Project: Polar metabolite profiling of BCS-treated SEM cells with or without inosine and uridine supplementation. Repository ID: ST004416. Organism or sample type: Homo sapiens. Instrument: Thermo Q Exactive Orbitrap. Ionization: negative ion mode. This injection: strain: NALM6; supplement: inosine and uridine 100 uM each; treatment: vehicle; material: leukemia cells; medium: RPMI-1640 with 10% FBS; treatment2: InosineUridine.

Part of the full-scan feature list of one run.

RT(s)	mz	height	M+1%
168	134.049	5.6e5	-
168	176.040	3.2e5	-
168	136.042	2.9e5	-
168	219.042	2.3e5	-
168	120.010	1.9e5	-
168	835.536	1.7e5	-
168	294.179	1.6e5	-
168	673.484	1.3e5	-
169	392.986	3.4e5	-
169	223.986	2.1e5	-
169	215.129	2.0e5	-
170	83.014	1.1e6	-
170	172.099	2.5e5	-
170	173.047	2.0e5	-
170	113.026	1.6e5	-
170	354.052	1.4e5	-
171	364.990	8.0e5	-
171	149.999	7.1e5	-
171	442.932	4.8e5	-
171	427.174	2.3e5	-
171	101.025	1.7e5	-
171	220.019	1.6e5	-
171	151.052	1.6e5	-
171	117.057	1.5e5	-
171	872.604	1.5e5	-
172	367.971	1.0e6	22
172	151.965	6.0e5	-
172	94.996	4.8e5	-
172	144.031	2.7e5	-
172	693.096	2.2e5	-
172	200.003	1.6e5	-
172	207.088	1.3e5	-
175	430.927	1.4e6	-
175	340.954	1.1e6	-
175	152.973	8.2e5	-
175	170.011	7.5e5	-
175	153.989	4.6e5	-
175	122.026	3.7e5	-
175	448.919	3.5e5	-
176	170.959	1.5e6	-
